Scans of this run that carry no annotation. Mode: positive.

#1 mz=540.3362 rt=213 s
(86.0474 100),
(296.1419 37),
(245.1643 33),
(195.0591 28),
(538.2298 25),
(199.1503 21),
(268.1458 21),
(409.2351 19),
(538.1810 16),
(381.2382 15),
(136.0379 13),
(537.2048 13),
(120.0396 11),
(537.2615 11)

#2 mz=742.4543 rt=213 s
(211.1165 100),
(441.3000 85),
(183.1189 60),
(324.2120 55),
(155.0463 48),
(742.4539 37),
(512.2811 35),
(399.1939 34),
(625.3712 33),
(86.0475 29),
(120.0399 29),
(739.3376 28),
(284.1185 27),
(740.3943 27)

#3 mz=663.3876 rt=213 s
(663.3890 100),
(166.0888 12),
(194.0886 11),
(661.3622 11),
(661.2865 10),
(660.2725 9),
(136.0375 9),
(313.1729 8),
(86.0475 8),
(120.0394 7),
(183.1190 7),
(163.0041 6),
(114.0864 6),
(341.1737 6)

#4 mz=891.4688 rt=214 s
(408.1673 100),
(227.0775 35),
(407.1828 31),
(889.5500 30),
(409.1711 21),
(120.0398 19),
(372.1786 17),
(86.0482 13),
(485.2674 11),
(390.1565 10),
(888.4175 10),
(889.4587 10),
(891.4725 8),
(311.1084 8)

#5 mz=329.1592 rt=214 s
(329.1598 100),
(137.0218 28),
(293.1344 22),
(123.0029 18),
(267.1167 13),
(251.0836 12),
(161.0262 12),
(237.1024 11),
(213.0657 11),
(249.1056 11),
(147.0438 10),
(235.0871 9),
(147.0073 9),
(233.0715 9)

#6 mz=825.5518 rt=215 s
(825.5507 100),
(581.3641 80),
(211.1167 68),
(310.1975 65),
(492.3132 62),
(393.2370 61),
(411.2521 59),
(823.3627 40),
(694.4495 37),
(823.3971 36),
(510.3251 33),
(183.1191 33),
(822.4094 31),
(822.2938 28)

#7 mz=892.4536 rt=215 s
(408.1678 100),
(227.0783 33),
(889.5486 28),
(372.1794 20),
(409.1699 20),
(120.0403 19),
(890.5536 16),
(407.1852 13),
(199.0804 12),
(485.2722 11),
(86.0478 10),
(889.4305 8),
(390.1529 7),
(890.4397 7)

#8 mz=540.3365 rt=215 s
(86.0477 100),
(245.1630 41),
(296.1425 24),
(207.0847 20),
(199.1526 16),
(195.0585 13),
(268.1453 12),
(381.2411 10),
(538.2200 9),
(409.2363 9),
(120.0396 7),
(226.0938 7),
(537.2183 7),
(227.1499 6)

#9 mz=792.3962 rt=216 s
(790.5090 100),
(136.0371 81),
(156.0415 80),
(792.4038 76),
(361.1628 72),
(790.3602 56),
(110.0273 51),
(789.3502 49),
(86.0478 47),
(474.2523 44),
(790.4097 44),
(319.1216 39),
(789.4218 36),
(789.2959 36)

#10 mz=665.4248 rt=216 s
(338.1931 100),
(86.0478 100),
(451.2845 95),
(423.2880 58),
(215.1133 27),
(452.2871 27),
(339.1963 27),
(310.1950 25),
(116.0286 19),
(550.3582 18),
(185.1342 16),
(199.1525 14),
(424.2906 13),
(663.3879 13)

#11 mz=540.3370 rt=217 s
(86.0475 100),
(245.1636 33),
(195.0596 22),
(296.1385 21),
(538.2107 19),
(207.0851 16),
(199.1523 15),
(268.1468 14),
(537.2202 13),
(120.0390 13),
(381.2362 12),
(183.0466 12),
(409.2356 11),
(226.0933 9)

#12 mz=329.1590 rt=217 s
(329.1597 100),
(137.0231 40),
(293.1378 37),
(327.1282 28),
(143.0489 27),
(147.0078 25),
(267.1166 23),
(253.0939 22),
(147.0432 21),
(311.1229 20),
(123.0034 19),
(270.0922 19),
(237.1031 19),
(265.1030 19)

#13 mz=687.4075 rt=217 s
(687.4075 100),
(590.3516 11),
(685.2546 7),
(120.0396 6),
(685.3108 6),
(544.3410 5),
(591.3568 4),
(684.3288 4),
(86.0478 4),
(684.2668 4),
(195.0562 4),
(163.0049 3),
(684.3719 3),
(184.0761 3)

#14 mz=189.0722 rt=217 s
(145.0388 100),
(189.0717 68),
(146.0469 39),
(107.0165 28),
(121.0345 22),
(108.0250 19),
(162.0576 19),
(131.0249 17),
(147.0558 17),
(130.0249 16),
(95.0026 15),
(148.0385 15),
(133.0150 14),
(174.0544 13)

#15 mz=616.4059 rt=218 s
(98.0503 100),
(245.1426 65),
(386.2337 62),
(273.1388 61),
(616.4080 51),
(485.3078 33),
(271.1244 28),
(540.0002 26),
(215.1281 24),
(614.3212 17),
(150.0565 16),
(86.0485 15),
(614.2108 15),
(613.2288 15)

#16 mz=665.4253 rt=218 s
(451.2852 100),
(86.0483 92),
(338.1934 90),
(423.2894 51),
(663.3828 39),
(452.2862 31),
(310.1957 29),
(550.3561 25),
(215.1130 24),
(229.1274 24),
(116.0290 22),
(194.0892 19),
(569.3280 19),
(199.1542 18)

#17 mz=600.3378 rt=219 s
(120.0394 100),
(86.0482 29),
(372.1808 29),
(116.0277 21),
(229.1289 13),
(195.0581 12),
(597.2339 12),
(344.1829 12),
(598.2751 11),
(598.2418 11),
(121.0417 10),
(373.1812 8),
(163.0044 8),
(457.2740 7)

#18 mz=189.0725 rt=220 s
(145.0398 100),
(189.0718 76),
(146.0479 70),
(147.0543 31),
(132.0282 29),
(95.0022 26),
(161.0723 23),
(118.0236 21),
(147.0328 20),
(160.0438 18),
(131.0224 16),
(133.0372 15),
(107.0163 15),
(120.0420 12)

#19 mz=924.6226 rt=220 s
(924.6241 100),
(680.4364 70),
(310.1960 63),
(510.3249 50),
(793.5235 40),
(609.3970 37),
(492.3146 36),
(409.2696 35),
(591.3863 33),
(681.4385 25),
(197.0992 20),
(393.2384 20),
(581.3699 19),
(794.5275 19)

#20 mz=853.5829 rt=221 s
(609.3981 100),
(439.2856 57),
(853.5817 57),
(538.3586 54),
(520.3470 32),
(610.4014 31),
(722.4882 29),
(239.1517 29),
(98.0509 29),
(338.2299 28),
(237.1365 27),
(211.1544 24),
(851.3967 23),
(851.4729 22)

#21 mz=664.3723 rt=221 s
(664.3724 100),
(229.1302 29),
(86.0477 26),
(338.1944 25),
(451.2865 16),
(166.0903 15),
(194.0897 14),
(662.2828 13),
(661.2742 12),
(423.2876 11),
(163.0060 8),
(662.3561 8),
(569.3312 8),
(120.0394 7)

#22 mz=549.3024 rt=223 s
(247.0951 100),
(285.1660 60),
(229.0830 35),
(126.9991 33),
(145.0144 20),
(85.0161 17),
(211.1201 17),
(547.2484 17),
(84.9809 16),
(286.1696 15),
(207.0850 13),
(248.0976 13),
(239.1582 13),
(546.2175 12)

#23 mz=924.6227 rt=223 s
(924.6225 100),
(310.1963 56),
(680.4364 42),
(510.3254 34),
(409.2702 29),
(793.5204 27),
(609.3961 26),
(922.5018 23),
(492.3133 21),
(591.3885 21),
(922.4529 21),
(922.0156 19),
(921.4262 17),
(211.1164 17)

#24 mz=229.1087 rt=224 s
(125.0305 100),
(105.0257 79),
(110.0042 22),
(229.1098 20),
(161.0382 18),
(103.0095 13),
(210.0610 9),
(79.0038 9),
(227.0950 7),
(172.0418 7),
(200.0804 6),
(185.0404 6),
(186.0607 6),
(97.0296 6)

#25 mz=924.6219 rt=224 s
(924.6263 100),
(680.4373 48),
(310.1956 46),
(510.3244 34),
(793.5248 30),
(409.2710 25),
(609.3928 23),
(326.2270 22),
(591.3866 22),
(492.3149 21),
(439.3217 20),
(681.4403 19),
(377.1706 17),
(581.3707 16)

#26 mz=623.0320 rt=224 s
(623.0329 100),
(540.0036 80),
(477.9827 35),
(558.0151 30),
(393.9597 17),
(475.9882 16),
(455.9801 13),
(415.9628 10),
(413.9679 10),
(541.0074 8),
(120.0402 7),
(620.2538 6),
(351.9465 6),
(621.2389 6)

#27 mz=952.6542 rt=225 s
(952.6538 100),
(708.4677 84),
(437.3057 57),
(821.5582 54),
(637.4240 54),
(538.3567 52),
(100.0667 52),
(709.4800 46),
(950.5287 44),
(950.4630 44),
(950.3992 37),
(338.2274 36),
(949.4236 33),
(310.1982 30)

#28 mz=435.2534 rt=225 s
(335.1797 100),
(207.0850 61),
(222.0845 34),
(151.0881 19),
(435.2579 17),
(336.1842 16),
(433.1863 15),
(195.0603 14),
(433.1603 13),
(208.0873 11),
(165.0689 11),
(120.0392 11),
(433.2455 11),
(122.0190 9)

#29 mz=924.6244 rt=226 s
(924.6234 100),
(310.1968 48),
(510.3258 40),
(377.1718 38),
(680.4386 36),
(439.3173 32),
(609.3992 29),
(793.5257 27),
(326.2292 25),
(591.3842 25),
(681.4405 24),
(409.2688 24),
(922.4576 20),
(581.3637 17)

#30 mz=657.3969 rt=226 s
(228.1462 100),
(183.1191 70),
(283.1456 52),
(211.1172 40),
(245.1041 30),
(655.2637 24),
(70.0124 21),
(654.3064 20),
(195.0598 19),
(281.1306 17),
(229.1478 17),
(86.0477 17),
(472.2847 16),
(654.3641 15)

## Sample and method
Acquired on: impact HD
Preparation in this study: Extraction with 50% methanol-water; UPLC with Kinetex 1.7 um C18 column (50x2.1 mm); Bruker Maxis Impact Q-TOF, ESI positive mode, MS/MS.
Material: ground coffee culture extract
Run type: medium control
Time: day 1
Extract: 50% methanol in water
Data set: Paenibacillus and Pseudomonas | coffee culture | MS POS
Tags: Coffee, Microbial culture
Repository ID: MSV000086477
